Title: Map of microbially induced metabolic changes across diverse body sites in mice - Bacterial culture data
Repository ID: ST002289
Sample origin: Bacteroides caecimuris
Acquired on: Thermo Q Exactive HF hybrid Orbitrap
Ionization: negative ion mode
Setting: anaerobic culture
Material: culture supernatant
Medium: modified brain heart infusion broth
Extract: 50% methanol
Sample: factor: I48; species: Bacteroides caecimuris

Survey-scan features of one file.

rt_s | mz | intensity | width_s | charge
285 | 84.009 | 9.7e5 | 19 | 1
285 | 126.904 | 7.0e5 | 10 | -
285 | 115.003 | 5.3e5 | 11 | -
285 | 128.008 | 3.5e5 | 5 | 1
285 | 277.081 | 1.4e5 | 5 | 1
286 | 227.959 | 5.0e5 | 10 | -
286 | 213.012 | 3.3e5 | 14 | -
286 | 263.088 | 3.0e5 | 4 | 1
286 | 187.041 | 1.6e5 | 14 | 1
286 | 117.019 | 1.3e5 | 69 | -
286 | 134.047 | 1.1e7 | 5 | 1
286 | 197.042 | 2.2e5 | 4 | 1
286 | 128.008 | 2.0e5 | 4 | 1
286 | 135.044 | 2.0e5 | 5 | -
288 | 196.022 | 5.6e5 | 19 | 1
288 | 128.061 | 2.0e5 | 5 | -
289 | 99.925 | 3.2e5 | 26 | -
289 | 150.016 | 1.9e5 | 16 | -
291 | 288.875 | 2.1e5 | 19 | 1
291 | 146.965 | 1.5e5 | 7 | -
293 | 197.807 | 9.4e5 | 14 | 1
293 | 195.810 | 7.1e5 | 14 | 1
293 | 312.155 | 3.1e5 | 7 | 1
295 | 215.066 | 7.9e5 | 6 | 1
296 | 171.040 | 3.5e5 | 6 | 1
298 | 356.127 | 2.8e5 | 12 | 1
298 | 188.055 | 2.4e5 | 6 | 1
299 | 146.045 | 1.4e6 | 8 | 1
300 | 267.072 | 1.6e6 | 7 | 1
300 | 312.155 | 4.2e5 | 4 | 1
302 | 257.077 | 3.8e5 | 5 | 1
303 | 290.113 | 2.9e5 | 4 | 1
304 | 298.139 | 2.2e5 | 5 | 1
306 | 200.067 | 1.7e5 | 6 | -
308 | 190.017 | 2.6e5 | 6 | 1
309 | 275.102 | 1.8e6 | 4 | 1
309 | 159.029 | 1.7e5 | 7 | 1
310 | 494.260 | 6.7e5 | 6 | 1
312 | 259.074 | 3.8e6 | 4 | 1
312 | 327.062 | 1.8e5 | 4 | 1
315 | 89.024 | 3.1e6 | 47 | -
317 | 173.008 | 6.8e5 | 5 | 1
317 | 242.077 | 5.0e5 | 9 | 1
317 | 298.139 | 3.0e5 | 5 | 1
318 | 129.019 | 2.6e5 | 5 | 1
318 | 157.871 | 1.5e5 | 18 | -
320 | 146.923 | 1.9e5 | 56 | -
323 | 157.871 | 2.8e5 | 25 | -
324 | 112.051 | 1.7e5 | 4 | 1
325 | 214.082 | 3.5e5 | 5 | 1
325 | 184.072 | 1.6e5 | 6 | 1
326 | 314.113 | 9.9e5 | 4 | 1
326 | 395.191 | 7.8e5 | 5 | 1
326 | 224.802 | 2.4e5 | 5 | -
327 | 199.071 | 9.7e6 | 6 | 1
327 | 399.150 | 6.9e5 | 4 | 1
327 | 267.058 | 4.9e5 | 6 | 1
327 | 201.051 | 3.7e5 | 6 | 1
327 | 345.092 | 2.2e5 | 5 | 1
327 | 284.087 | 2.0e5 | 5 | 1
329 | 80.916 | 3.5e5 | 5 | -
329 | 61.988 | 2.2e5 | 34 | -
329 | 178.814 | 2.1e5 | 6 | -
329 | 199.823 | 1.9e5 | 8 | -
329 | 222.764 | 1.6e5 | 4 | -
329 | 176.816 | 1.5e5 | 7 | -
329 | 278.997 | 1.5e5 | 4 | 1
329 | 270.750 | 1.4e5 | 6 | -
329 | 330.111 | 1.4e5 | 4 | 1
329 | 78.919 | 3.2e5 | 4 | -
329 | 201.821 | 2.6e5 | 7 | -
331 | 243.061 | 5.6e5 | 5 | 1
331 | 277.154 | 3.6e5 | 4 | 1
332 | 222.043 | 2.0e5 | 5 | 1
334 | 243.170 | 2.8e5 | 5 | 1
334 | 256.093 | 2.8e5 | 6 | 1
335 | 298.139 | 1.6e5 | 5 | 1
336 | 214.082 | 6.4e5 | 5 | 1
336 | 184.072 | 2.6e5 | 5 | 1
336 | 192.928 | 2.0e5 | 53 | 1
336 | 167.020 | 1.9e5 | 5 | 1
337 | 157.871 | 7.6e5 | 13 | -
337 | 91.003 | 4.4e5 | 138 | -
338 | 370.160 | 4.5e5 | 5 | 1
338 | 126.935 | 1.4e5 | 5 | -
339 | 155.873 | 1.1e6 | 45 | 1
339 | 284.124 | 1.8e5 | 5 | 1
339 | 190.017 | 1.3e5 | 6 | 1
345 | 330.103 | 9.7e5 | 74 | 1
345 | 178.880 | 8.2e5 | 27 | 1
345 | 181.071 | 4.2e5 | 15 | -
345 | 159.869 | 1.5e5 | 45 | -
345 | 374.207 | 1.5e5 | 24 | 1
345 | 266.087 | 1.3e5 | 11 | 1
347 | 299.097 | 3.5e5 | 7 | 1
348 | 229.155 | 1.6e6 | 5 | 1
348 | 297.142 | 1.2e5 | 5 | 1
349 | 87.008 | 3.5e5 | 23 | -
349 | 342.165 | 1.6e5 | 5 | 1
350 | 291.097 | 6.3e5 | 5 | 1
